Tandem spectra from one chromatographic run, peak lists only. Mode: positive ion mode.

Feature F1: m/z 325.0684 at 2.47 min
80.948 : 10000 / 116.967 : 1029 / 187.007 : 757 / 219.917 : 3826 / 253.054 : 1780 / 270.058 : 1080 / 288.069 : 2039 / 297.069 : 1088 / 303.326 : 868 / 325.066 : 1533

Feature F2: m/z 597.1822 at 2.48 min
325.066 : 566 / 327.081 : 646 / 343.077 : 10000 / 353.060 : 884 / 359.052 : 367 / 371.074 : 2510 / 569.181 : 1224

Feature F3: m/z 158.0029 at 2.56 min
72.081 : 454 / 78.998 : 793 / 95.049 : 134 / 97.008 : 3499 / 106.992 : 1931 / 113.060 : 386 / 125.003 : 10000 / 130.065 : 302 / 148.018 : 399 / 152.998 : 127

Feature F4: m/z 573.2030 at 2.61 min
283.075 : 751 / 301.086 : 10000 / 301.115 : 177 / 301.126 : 225 / 303.333 : 196 / 319.053 : 213 / 319.096 : 5327 / 324.101 : 312 / 329.081 : 3489 / 347.090 : 1092

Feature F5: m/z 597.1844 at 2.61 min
220.169 : 223 / 288.071 : 203 / 297.071 : 156 / 325.065 : 182 / 327.082 : 191 / 343.077 : 10000 / 343.126 : 192 / 353.060 : 1420 / 371.071 : 478 / 569.188 : 1157

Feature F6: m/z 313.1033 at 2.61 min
120.081 : 4436 / 156.051 : 315 / 166.087 : 246 / 240.059 : 618 / 258.071 : 228 / 264.103 : 251 / 267.098 : 469 / 285.108 : 815 / 303.119 : 10000 / 313.103 : 4341

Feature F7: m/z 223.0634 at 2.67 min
57.018 : 2386 / 74.899 : 2617 / 79.055 : 3438 / 91.058 : 5566 / 93.055 : 3271 / 205.170 : 10000 / 210.081 : 3452 / 223.064 : 5610

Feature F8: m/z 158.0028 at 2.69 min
72.081 : 412 / 78.997 : 842 / 97.008 : 3640 / 106.992 : 2073 / 112.076 : 120 / 113.060 : 403 / 116.071 : 193 / 120.024 : 158 / 125.003 : 10000 / 148.019 : 352

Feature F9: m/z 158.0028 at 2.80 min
72.081 : 467 / 78.998 : 729 / 97.008 : 3557 / 102.091 : 144 / 106.992 : 2253 / 113.060 : 433 / 120.024 : 132 / 125.003 : 10000 / 148.018 : 376

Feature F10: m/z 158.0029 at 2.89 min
72.081 : 446 / 78.997 : 905 / 97.008 : 3477 / 106.992 : 2162 / 113.060 : 393 / 120.024 : 171 / 125.003 : 10000 / 148.018 : 403

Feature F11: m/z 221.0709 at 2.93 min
65.050 : 80 / 73.047 : 544 / 91.058 : 1510 / 193.133 : 271 / 221.071 : 10000

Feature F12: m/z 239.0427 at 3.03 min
219.887 : 2458 / 222.017 : 2761 / 239.043 : 10000

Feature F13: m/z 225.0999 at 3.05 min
71.943 : 470 / 83.086 : 518 / 140.131 : 549 / 223.144 : 903 / 225.100 : 10000

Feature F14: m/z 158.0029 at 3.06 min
57.034 : 103 / 72.081 : 520 / 78.998 : 892 / 97.008 : 3450 / 106.992 : 2043 / 113.060 : 389 / 125.003 : 10000 / 127.007 : 122 / 148.018 : 359

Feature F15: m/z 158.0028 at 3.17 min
72.081 : 543 / 78.998 : 1000 / 95.049 : 112 / 97.008 : 3984 / 106.992 : 2388 / 113.060 : 449 / 116.071 : 113 / 120.024 : 153 / 125.003 : 10000 / 148.019 : 409

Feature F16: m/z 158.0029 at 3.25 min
72.081 : 594 / 78.998 : 933 / 97.008 : 3442 / 106.992 : 2156 / 113.060 : 434 / 116.071 : 168 / 120.024 : 164 / 125.003 : 10000 / 148.018 : 395

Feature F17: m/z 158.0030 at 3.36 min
72.081 : 558 / 78.998 : 864 / 95.049 : 148 / 97.008 : 3547 / 106.992 : 2222 / 113.060 : 502 / 120.024 : 134 / 125.003 : 10000 / 130.008 : 119 / 148.019 : 438

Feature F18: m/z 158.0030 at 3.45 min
72.081 : 597 / 78.998 : 812 / 97.008 : 3604 / 106.992 : 2375 / 113.060 : 457 / 125.003 : 10000 / 130.008 : 114 / 139.018 : 104 / 143.013 : 104 / 148.019 : 419

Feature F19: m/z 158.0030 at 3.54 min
60.987 : 111 / 69.034 : 124 / 72.081 : 483 / 78.998 : 804 / 97.008 : 3621 / 106.992 : 1975 / 113.060 : 465 / 125.003 : 10000 / 148.018 : 368

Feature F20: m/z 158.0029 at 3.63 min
72.081 : 591 / 78.998 : 991 / 95.049 : 135 / 97.008 : 3779 / 106.992 : 2335 / 113.060 : 486 / 125.003 : 10000 / 130.008 : 110 / 148.018 : 350 / 152.997 : 106

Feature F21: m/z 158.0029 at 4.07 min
69.034 : 103 / 72.081 : 545 / 78.998 : 881 / 97.008 : 3875 / 102.092 : 197 / 106.992 : 2211 / 113.060 : 604 / 120.024 : 162 / 125.003 : 10000 / 148.018 : 452

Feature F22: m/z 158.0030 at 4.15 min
72.081 : 617 / 78.997 : 850 / 95.049 : 109 / 97.008 : 3535 / 102.092 : 218 / 106.992 : 2010 / 113.060 : 634 / 120.024 : 121 / 125.003 : 10000 / 148.019 : 343

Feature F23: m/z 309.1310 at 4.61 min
80.948 : 685 / 143.125 : 544 / 187.992 : 458 / 309.130 : 10000

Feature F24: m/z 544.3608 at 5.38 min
57.071 : 1216 / 60.073 : 559 / 74.097 : 10000 / 101.922 : 665 / 169.914 : 628 / 224.920 : 943 / 267.083 : 685 / 299.258 : 1907

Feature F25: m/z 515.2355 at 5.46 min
60.084 : 328 / 98.129 : 318 / 124.937 : 674 / 198.974 : 8965 / 224.916 : 561 / 423.187 : 10000 / 459.317 : 418 / 467.074 : 393 / 515.235 : 1846

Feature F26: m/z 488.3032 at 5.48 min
57.071 : 715 / 74.097 : 10000 / 80.949 : 598 / 120.967 : 1407 / 133.065 : 1583 / 217.930 : 5249 / 290.944 : 753 / 303.324 : 1194 / 325.273 : 2102 / 445.232 : 1329

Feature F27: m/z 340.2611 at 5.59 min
57.071 : 1334 / 74.097 : 10000 / 98.985 : 4558 / 114.037 : 150 / 155.047 : 329 / 165.103 : 139 / 165.124 : 140 / 211.108 : 208 / 221.063 : 493 / 303.329 : 194

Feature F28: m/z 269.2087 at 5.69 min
57.070 : 1124 / 67.055 : 730 / 69.070 : 957 / 71.086 : 897 / 83.086 : 708 / 269.209 : 10000

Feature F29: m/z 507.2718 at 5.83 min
56.975 : 180 / 217.872 : 1639 / 303.341 : 317 / 307.364 : 207 / 507.266 : 10000

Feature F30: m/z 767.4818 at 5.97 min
124.938 : 326 / 176.992 : 673 / 198.974 : 10000 / 216.984 : 461 / 271.966 : 343 / 316.260 : 322 / 423.184 : 357 / 671.951 : 323 / 767.478 : 3149

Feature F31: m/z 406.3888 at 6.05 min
57.071 : 955 / 74.097 : 10000 / 167.818 : 570 / 218.009 : 2524 / 218.035 : 1818 / 222.256 : 563 / 303.337 : 631

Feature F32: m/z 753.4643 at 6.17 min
118.050 : 656 / 176.992 : 435 / 198.954 : 625 / 198.974 : 10000 / 216.985 : 515 / 217.767 : 592 / 287.192 : 420 / 303.331 : 775 / 423.184 : 497 / 753.464 : 3083

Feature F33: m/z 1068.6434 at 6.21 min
286.114 : 598 / 289.149 : 546 / 365.254 : 783 / 366.258 : 611 / 369.140 : 688 / 685.465 : 556 / 725.464 : 750 / 726.465 : 1348 / 1050.633 : 2686 / 1068.644 : 10000

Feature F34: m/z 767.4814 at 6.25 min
124.938 : 514 / 176.992 : 632 / 198.974 : 10000 / 216.985 : 769 / 220.198 : 1142 / 262.741 : 270 / 423.180 : 343 / 497.224 : 322 / 680.805 : 301 / 767.478 : 2798

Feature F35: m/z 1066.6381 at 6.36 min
224.253 : 814 / 275.133 : 1201 / 286.112 : 1299 / 355.121 : 1373 / 365.250 : 1516 / 498.260 : 928 / 698.477 : 1349 / 738.476 : 1685 / 1048.625 : 2400 / 1066.638 : 10000

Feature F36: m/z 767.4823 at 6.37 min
120.124 : 581 / 176.993 : 670 / 198.974 : 10000 / 216.985 : 1332 / 224.949 : 651 / 767.484 : 4028

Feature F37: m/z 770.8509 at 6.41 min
90.977 : 5757 / 158.964 : 6133 / 221.225 : 2123 / 226.951 : 10000 / 362.925 : 941 / 713.751 : 659

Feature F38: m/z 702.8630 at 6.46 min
59.938 : 348 / 60.899 : 343 / 90.977 : 8032 / 158.964 : 6812 / 226.951 : 10000 / 303.321 : 772 / 362.927 : 601 / 524.608 : 438 / 689.794 : 415

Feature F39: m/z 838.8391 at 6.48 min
90.035 : 387 / 90.977 : 3940 / 121.098 : 389 / 158.964 : 4236 / 219.811 : 420 / 226.951 : 10000 / 303.303 : 414 / 303.339 : 1127 / 362.927 : 1685 / 430.911 : 559

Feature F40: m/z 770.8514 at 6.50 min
90.977 : 5283 / 158.964 : 3943 / 226.952 : 10000 / 294.938 : 356 / 303.321 : 663 / 353.789 : 325 / 362.926 : 1183 / 556.037 : 403 / 561.161 : 348 / 648.751 : 333

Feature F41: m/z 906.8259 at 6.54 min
90.977 : 4570 / 133.992 : 565 / 158.964 : 4609 / 218.839 : 636 / 224.958 : 673 / 226.951 : 10000 / 362.923 : 2161 / 843.432 : 662

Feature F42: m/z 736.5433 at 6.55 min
57.071 : 854 / 74.097 : 10000 / 218.248 : 811 / 218.274 : 2362 / 303.321 : 803 / 403.826 : 427 / 439.206 : 513 / 495.261 : 1288 / 551.329 : 584 / 719.613 : 479

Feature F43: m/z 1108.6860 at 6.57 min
220.761 : 1138 / 286.114 : 1008 / 289.148 : 1526 / 365.253 : 1460 / 369.143 : 1461 / 498.268 : 1279 / 726.516 : 1232 / 766.505 : 2559 / 1090.678 : 2766 / 1108.684 : 10000

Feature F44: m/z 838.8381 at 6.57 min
90.977 : 4556 / 158.964 : 4734 / 180.064 : 416 / 226.951 : 10000 / 303.315 : 784 / 303.349 : 720 / 309.808 : 500 / 362.927 : 1747 / 430.914 : 524 / 656.499 : 526

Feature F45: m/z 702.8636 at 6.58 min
90.977 : 7026 / 151.094 : 281 / 158.964 : 6284 / 181.982 : 317 / 188.977 : 346 / 226.951 : 10000 / 296.136 : 270 / 329.036 : 312 / 362.925 : 455

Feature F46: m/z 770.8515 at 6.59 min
90.977 : 5708 / 149.071 : 354 / 158.964 : 5732 / 173.151 : 446 / 226.951 : 10000 / 226.976 : 615 / 303.322 : 596 / 303.357 : 392 / 362.925 : 962 / 502.762 : 358

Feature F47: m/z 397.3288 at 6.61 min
105.070 : 10000 / 204.764 : 903 / 283.292 : 803 / 293.294 : 1683 / 303.335 : 2544

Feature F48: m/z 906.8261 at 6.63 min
90.977 : 4443 / 140.101 : 530 / 158.964 : 5420 / 221.117 : 1389 / 226.951 : 10000 / 362.926 : 2445 / 375.663 : 532 / 430.911 : 1144 / 811.920 : 635

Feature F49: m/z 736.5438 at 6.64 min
57.071 : 1212 / 74.097 : 10000 / 218.007 : 2125 / 218.032 : 828 / 303.335 : 682 / 392.470 : 506 / 495.260 : 966 / 726.295 : 458

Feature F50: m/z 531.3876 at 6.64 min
75.954 : 552 / 90.977 : 1356 / 102.103 : 585 / 130.025 : 606 / 146.185 : 600 / 224.946 : 1210 / 531.386 : 10000

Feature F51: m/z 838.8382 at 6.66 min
90.977 : 3752 / 158.964 : 4495 / 164.928 : 507 / 224.945 : 1098 / 226.952 : 10000 / 294.935 : 560 / 362.925 : 1736 / 449.853 : 614 / 739.567 : 618

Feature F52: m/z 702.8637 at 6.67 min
85.033 : 249 / 90.977 : 7627 / 158.964 : 5752 / 220.055 : 285 / 224.938 : 516 / 226.951 : 10000 / 246.850 : 273 / 362.926 : 649

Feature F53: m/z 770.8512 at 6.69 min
78.897 : 351 / 90.977 : 6602 / 158.964 : 6055 / 224.941 : 589 / 226.926 : 627 / 226.951 : 10000 / 294.940 : 497 / 345.258 : 352 / 362.926 : 1014

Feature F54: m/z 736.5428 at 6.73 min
57.071 : 994 / 74.097 : 10000 / 196.062 : 424 / 276.800 : 585 / 313.342 : 555 / 383.137 : 518 / 424.082 : 413 / 439.199 : 852 / 495.261 : 1002 / 551.330 : 729

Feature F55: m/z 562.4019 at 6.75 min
57.071 : 1265 / 74.097 : 10000 / 218.041 : 865 / 218.067 : 1244 / 233.265 : 237 / 244.880 : 235 / 303.338 : 260 / 321.126 : 290 / 377.186 : 337 / 562.397 : 579

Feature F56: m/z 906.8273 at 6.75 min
90.977 : 3936 / 97.961 : 472 / 148.192 : 469 / 158.964 : 5366 / 224.947 : 891 / 226.951 : 10000 / 294.939 : 533 / 295.091 : 649 / 362.925 : 1731 / 430.917 : 598

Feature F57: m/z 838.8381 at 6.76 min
90.977 : 5703 / 158.964 : 5381 / 197.059 : 319 / 217.953 : 2925 / 226.952 : 10000 / 294.940 : 516 / 303.316 : 446 / 328.961 : 313 / 362.927 : 1906 / 433.819 : 330

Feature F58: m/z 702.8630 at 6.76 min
54.898 : 194 / 72.040 : 216 / 90.977 : 6504 / 158.964 : 6084 / 205.119 : 216 / 226.951 : 10000 / 278.288 : 226 / 303.308 : 276 / 303.341 : 360 / 362.925 : 473

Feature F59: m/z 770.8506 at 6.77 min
74.097 : 269 / 90.977 : 6401 / 126.872 : 314 / 158.964 : 6138 / 226.951 : 10000 / 303.313 : 432 / 303.346 : 417 / 362.925 : 986 / 440.541 : 309 / 467.094 : 273

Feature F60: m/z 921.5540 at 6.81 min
69.034 : 471 / 85.029 : 1201 / 251.201 : 501 / 284.814 : 437 / 405.135 : 1350 / 566.592 : 486 / 645.344 : 4114 / 679.332 : 2167 / 763.235 : 496 / 921.554 : 10000

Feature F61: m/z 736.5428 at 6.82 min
57.070 : 1595 / 74.097 : 10000 / 240.783 : 413 / 267.807 : 420 / 303.337 : 1037 / 495.262 : 848 / 528.786 : 433 / 551.327 : 604 / 560.000 : 522 / 617.597 : 529

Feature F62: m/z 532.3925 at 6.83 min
50.001 : 498 / 57.071 : 880 / 74.097 : 10000 / 108.149 : 498 / 218.265 : 4409 / 248.008 : 505 / 500.568 : 522

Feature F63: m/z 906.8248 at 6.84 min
90.977 : 4053 / 152.984 : 431 / 158.964 : 4326 / 226.951 : 10000 / 245.074 : 442 / 294.937 : 472 / 303.334 : 480 / 362.924 : 1305 / 430.912 : 796 / 787.324 : 450

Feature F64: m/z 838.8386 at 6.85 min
90.977 : 3735 / 158.964 : 3884 / 217.952 : 2590 / 226.951 : 10000 / 294.938 : 374 / 303.341 : 493 / 362.925 : 2004 / 430.913 : 499 / 672.569 : 352 / 803.420 : 338

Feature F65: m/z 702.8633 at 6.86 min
74.952 : 193 / 90.977 : 6313 / 158.964 : 6201 / 226.951 : 10000 / 303.313 : 478 / 303.348 : 400 / 362.925 : 545 / 523.656 : 222 / 691.242 : 215

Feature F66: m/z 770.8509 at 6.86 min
90.977 : 7695 / 98.077 : 282 / 102.016 : 311 / 158.964 : 5830 / 226.926 : 587 / 226.951 : 10000 / 294.938 : 323 / 303.321 : 540 / 362.925 : 790

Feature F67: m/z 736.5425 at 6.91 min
57.071 : 1334 / 74.097 : 10000 / 241.082 : 407 / 303.352 : 432 / 439.204 : 970 / 495.265 : 1403 / 519.493 : 474 / 551.322 : 493 / 625.259 : 546 / 649.905 : 405

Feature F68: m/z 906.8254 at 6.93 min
86.044 : 360 / 90.977 : 3872 / 140.094 : 388 / 158.964 : 4670 / 226.951 : 10000 / 273.810 : 367 / 294.939 : 646 / 303.323 : 743 / 362.926 : 2303 / 430.911 : 718

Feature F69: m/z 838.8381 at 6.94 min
90.977 : 4722 / 150.014 : 286 / 158.964 : 4441 / 224.941 : 518 / 226.951 : 10000 / 226.976 : 610 / 294.940 : 555 / 362.925 : 1777 / 430.913 : 363 / 640.683 : 311

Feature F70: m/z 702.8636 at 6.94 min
90.977 : 6616 / 158.964 : 6069 / 161.039 : 177 / 196.040 : 174 / 201.932 : 187 / 226.951 : 10000 / 289.306 : 195 / 294.939 : 390 / 303.320 : 278 / 362.925 : 554

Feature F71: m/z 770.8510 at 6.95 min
90.977 : 6294 / 158.964 : 5566 / 163.012 : 221 / 163.110 : 207 / 226.951 : 10000 / 303.331 : 575 / 362.925 : 903 / 366.376 : 278 / 553.845 : 245

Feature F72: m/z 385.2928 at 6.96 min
217.937 : 1285 / 217.963 : 3809 / 303.342 : 803 / 385.292 : 10000

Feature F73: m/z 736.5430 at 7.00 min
57.070 : 1453 / 74.097 : 10000 / 99.137 : 355 / 131.014 : 331 / 153.023 : 342 / 195.993 : 333 / 226.953 : 475 / 298.115 : 374 / 426.324 : 437 / 495.264 : 995

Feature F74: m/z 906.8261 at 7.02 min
81.935 : 314 / 90.977 : 4714 / 111.069 : 293 / 158.964 : 5601 / 219.763 : 1555 / 226.951 : 10000 / 362.927 : 1902 / 430.914 : 781 / 539.884 : 373

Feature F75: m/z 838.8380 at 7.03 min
90.977 : 4792 / 136.942 : 214 / 158.024 : 240 / 158.964 : 4692 / 226.952 : 10000 / 294.940 : 375 / 362.926 : 1456 / 430.910 : 468

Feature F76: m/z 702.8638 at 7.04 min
89.061 : 172 / 90.977 : 6777 / 158.964 : 6011 / 226.951 : 10000 / 278.736 : 158 / 294.937 : 214 / 303.331 : 436 / 362.923 : 363

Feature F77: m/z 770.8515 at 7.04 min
90.977 : 6323 / 158.964 : 6206 / 223.867 : 202 / 226.952 : 10000 / 294.941 : 266 / 303.327 : 441 / 362.925 : 950 / 430.909 : 263

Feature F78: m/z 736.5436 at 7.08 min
57.070 : 1068 / 74.097 : 10000 / 132.934 : 347 / 221.989 : 408 / 439.202 : 804 / 495.265 : 1044 / 513.391 : 382 / 543.515 : 450 / 551.331 : 438

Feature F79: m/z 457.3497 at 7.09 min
56.971 : 461 / 63.932 : 513 / 109.064 : 474 / 124.023 : 479 / 127.991 : 455 / 157.994 : 464 / 184.890 : 1663 / 224.941 : 1043 / 457.352 : 10000

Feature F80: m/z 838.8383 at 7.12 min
90.977 : 4297 / 140.118 : 241 / 158.964 : 4365 / 224.946 : 354 / 226.951 : 10000 / 294.939 : 452 / 306.242 : 240 / 362.926 : 1703 / 430.916 : 493

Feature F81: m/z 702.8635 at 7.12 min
89.060 : 175 / 90.977 : 8394 / 141.976 : 175 / 158.964 : 6396 / 226.951 : 10000 / 294.939 : 272 / 362.926 : 646 / 558.832 : 196

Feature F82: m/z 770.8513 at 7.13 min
90.977 : 6279 / 129.126 : 184 / 158.964 : 6128 / 226.951 : 10000 / 281.882 : 257 / 294.937 : 420 / 303.340 : 392 / 362.926 : 1173 / 430.915 : 307 / 539.292 : 214

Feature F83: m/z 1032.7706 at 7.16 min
80.949 : 1115 / 90.977 : 2783 / 158.964 : 3152 / 216.923 : 4763 / 219.203 : 3853 / 226.952 : 10000 / 352.898 : 2351 / 362.928 : 1127 / 420.884 : 2388 / 430.909 : 961

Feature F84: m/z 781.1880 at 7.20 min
104.107 : 1653 / 181.948 : 516 / 300.838 : 571 / 303.319 : 637 / 366.336 : 478 / 615.193 : 502 / 781.188 : 10000

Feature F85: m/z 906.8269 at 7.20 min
90.977 : 4651 / 158.964 : 5361 / 170.217 : 287 / 191.960 : 323 / 226.927 : 534 / 226.951 : 10000 / 294.938 : 365 / 303.317 : 784 / 362.927 : 2379 / 430.912 : 906

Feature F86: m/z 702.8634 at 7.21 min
90.977 : 6797 / 158.964 : 5874 / 226.951 : 10000 / 294.939 : 254 / 303.310 : 214 / 303.346 : 287 / 362.925 : 399 / 413.826 : 142 / 448.110 : 155 / 618.694 : 157

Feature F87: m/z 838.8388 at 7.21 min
90.977 : 4526 / 158.964 : 4978 / 224.949 : 330 / 226.951 : 10000 / 294.938 : 522 / 362.925 : 1471 / 430.912 : 452 / 729.456 : 232

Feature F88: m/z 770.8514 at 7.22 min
90.977 : 5942 / 100.089 : 159 / 158.964 : 5396 / 167.957 : 170 / 226.951 : 10000 / 294.939 : 240 / 303.327 : 357 / 362.926 : 889 / 430.914 : 181

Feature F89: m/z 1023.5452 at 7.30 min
85.029 : 451 / 142.134 : 500 / 303.301 : 391 / 303.339 : 1181 / 405.139 : 428 / 432.052 : 511 / 516.321 : 403 / 645.345 : 4304 / 714.130 : 429 / 887.570 : 10000

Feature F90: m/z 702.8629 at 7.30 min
90.977 : 8203 / 109.992 : 504 / 139.866 : 482 / 158.964 : 6699 / 207.167 : 493 / 226.952 : 10000 / 303.344 : 1383 / 362.923 : 616 / 593.825 : 521 / 593.941 : 493

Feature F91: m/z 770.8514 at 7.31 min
71.905 : 504 / 90.977 : 5776 / 110.001 : 482 / 158.964 : 5830 / 224.945 : 959 / 226.951 : 10000 / 384.986 : 599 / 474.330 : 543

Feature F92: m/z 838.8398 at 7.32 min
90.977 : 5122 / 158.964 : 4487 / 219.959 : 1547 / 226.951 : 10000 / 294.941 : 590 / 303.321 : 566 / 309.124 : 465 / 362.925 : 1671 / 441.129 : 469 / 499.570 : 468

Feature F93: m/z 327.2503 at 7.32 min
57.910 : 479 / 90.977 : 1682 / 219.199 : 2269 / 303.358 : 526 / 327.250 : 10000

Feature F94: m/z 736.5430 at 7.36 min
57.071 : 1431 / 74.097 : 10000 / 193.097 : 315 / 327.081 : 471 / 383.144 : 437 / 439.204 : 444 / 495.265 : 1207 / 551.327 : 681 / 676.726 : 325 / 723.654 : 325

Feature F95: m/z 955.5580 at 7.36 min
69.034 : 319 / 85.029 : 905 / 97.029 : 320 / 127.039 : 342 / 183.064 : 300 / 405.138 : 696 / 426.246 : 313 / 645.345 : 5366 / 887.380 : 496 / 887.569 : 10000

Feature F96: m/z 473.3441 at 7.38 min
53.950 : 501 / 64.978 : 718 / 217.935 : 1203 / 217.961 : 3311 / 222.047 : 600 / 247.781 : 521 / 303.327 : 1135 / 473.344 : 10000

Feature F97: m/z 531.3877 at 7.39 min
57.088 : 501 / 90.977 : 1022 / 150.188 : 486 / 162.190 : 468 / 215.797 : 526 / 218.257 : 3220 / 259.221 : 519 / 303.317 : 624 / 303.350 : 559 / 531.386 : 10000

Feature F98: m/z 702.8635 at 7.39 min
90.977 : 6831 / 158.964 : 6377 / 179.188 : 137 / 226.951 : 10000 / 294.938 : 221 / 303.316 : 272 / 303.350 : 181 / 362.924 : 533 / 590.418 : 195

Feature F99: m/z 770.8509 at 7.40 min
90.977 : 5659 / 158.964 : 5327 / 200.002 : 200 / 220.187 : 248 / 220.213 : 525 / 226.952 : 10000 / 294.939 : 359 / 362.927 : 909 / 428.430 : 189 / 502.690 : 197

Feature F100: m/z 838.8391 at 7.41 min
90.977 : 4482 / 158.964 : 5210 / 226.951 : 10000 / 294.938 : 470 / 303.324 : 788 / 362.926 : 2026 / 430.912 : 602 / 508.910 : 221 / 699.149 : 234 / 722.477 : 327

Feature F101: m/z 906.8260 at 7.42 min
90.977 : 3574 / 99.943 : 211 / 158.964 : 4663 / 224.952 : 431 / 226.926 : 522 / 226.951 : 10000 / 294.937 : 546 / 362.926 : 2069 / 430.911 : 995

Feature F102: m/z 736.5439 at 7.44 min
57.070 : 1429 / 74.097 : 10000 / 90.977 : 341 / 327.074 : 360 / 439.201 : 640 / 495.263 : 1213 / 551.329 : 577 / 607.389 : 396

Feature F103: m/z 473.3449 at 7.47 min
54.046 : 568 / 59.994 : 517 / 64.978 : 636 / 82.892 : 569 / 112.105 : 586 / 151.847 : 569 / 217.892 : 4570 / 303.326 : 1290 / 473.345 : 10000

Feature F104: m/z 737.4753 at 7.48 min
57.071 : 501 / 74.097 : 4707 / 81.940 : 425 / 219.758 : 1647 / 303.335 : 417 / 310.011 : 374 / 310.751 : 389 / 496.271 : 399 / 552.918 : 349 / 737.475 : 10000

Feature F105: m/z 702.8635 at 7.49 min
90.977 : 7090 / 158.964 : 6660 / 226.931 : 171 / 226.951 : 10000 / 294.939 : 176 / 303.313 : 269 / 303.348 : 264 / 362.925 : 531 / 388.442 : 134 / 669.705 : 154

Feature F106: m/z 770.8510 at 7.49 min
68.078 : 170 / 90.977 : 6157 / 158.964 : 5903 / 226.951 : 10000 / 294.939 : 287 / 303.316 : 550 / 303.353 : 268 / 362.926 : 941 / 430.919 : 210 / 542.164 : 195

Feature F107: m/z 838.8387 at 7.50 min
90.977 : 4248 / 109.916 : 173 / 158.964 : 4802 / 226.951 : 10000 / 234.948 : 166 / 294.938 : 428 / 303.321 : 298 / 362.926 : 1703 / 399.042 : 167 / 430.911 : 577

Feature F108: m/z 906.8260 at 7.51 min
76.060 : 208 / 90.977 : 4451 / 158.964 : 5615 / 208.247 : 284 / 226.951 : 10000 / 294.940 : 462 / 303.332 : 322 / 362.926 : 1769 / 430.914 : 651 / 458.449 : 208

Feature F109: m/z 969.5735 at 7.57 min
85.029 : 889 / 90.977 : 387 / 158.965 : 367 / 222.799 : 618 / 226.952 : 443 / 405.135 : 412 / 631.324 : 455 / 645.345 : 3113 / 659.357 : 1600 / 901.585 : 10000

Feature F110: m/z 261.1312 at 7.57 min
64.332 : 436 / 66.289 : 375 / 165.337 : 433 / 218.000 : 2211 / 218.027 : 1056 / 261.131 : 10000

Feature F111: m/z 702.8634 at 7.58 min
90.977 : 6606 / 99.072 : 134 / 103.009 : 134 / 158.964 : 5781 / 226.951 : 10000 / 271.245 : 142 / 294.939 : 241 / 303.322 : 306 / 362.925 : 523 / 430.961 : 141

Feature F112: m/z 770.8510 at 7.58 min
90.977 : 5879 / 91.111 : 191 / 158.964 : 5723 / 223.991 : 192 / 226.951 : 10000 / 294.938 : 380 / 303.309 : 353 / 303.346 : 379 / 362.925 : 1035 / 488.453 : 196

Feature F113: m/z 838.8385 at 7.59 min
69.030 : 223 / 90.977 : 4458 / 158.964 : 5283 / 226.951 : 10000 / 268.011 : 216 / 294.939 : 541 / 303.326 : 531 / 362.925 : 1775 / 430.912 : 592 / 584.029 : 249

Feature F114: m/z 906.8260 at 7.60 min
90.977 : 3450 / 97.012 : 254 / 139.147 : 235 / 158.964 : 4548 / 226.951 : 10000 / 303.321 : 416 / 362.926 : 2091 / 430.915 : 555

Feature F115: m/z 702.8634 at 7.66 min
90.977 : 7202 / 158.964 : 6562 / 225.855 : 132 / 226.951 : 10000 / 291.321 : 129 / 294.937 : 198 / 362.925 : 566 / 621.137 : 125 / 635.639 : 138 / 667.709 : 134

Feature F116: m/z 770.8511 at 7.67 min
90.977 : 6143 / 158.964 : 5835 / 224.952 : 282 / 226.951 : 10000 / 294.939 : 352 / 362.927 : 815 / 430.914 : 213 / 442.265 : 163 / 460.775 : 178 / 678.859 : 219

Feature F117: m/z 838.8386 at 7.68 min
62.025 : 234 / 83.996 : 217 / 90.977 : 5054 / 158.964 : 5415 / 226.951 : 10000 / 294.938 : 604 / 303.321 : 390 / 362.926 : 1730 / 430.910 : 555 / 766.310 : 237

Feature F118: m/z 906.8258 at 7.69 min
90.977 : 3965 / 158.964 : 4622 / 226.926 : 493 / 226.951 : 10000 / 294.938 : 418 / 303.330 : 502 / 362.925 : 2198 / 430.913 : 705 / 513.977 : 259 / 696.894 : 247

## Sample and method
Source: Bacillus subtilis
Mass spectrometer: Q Exactive HF
Preparation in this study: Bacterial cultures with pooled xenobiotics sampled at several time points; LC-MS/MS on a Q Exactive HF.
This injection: method: Q Exactive HF; treatment: control (no xenobiotics); time: time point 9
Data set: 20220524 ChemProp2 Xenobiotic Metabolism Experiment 2
MassIVE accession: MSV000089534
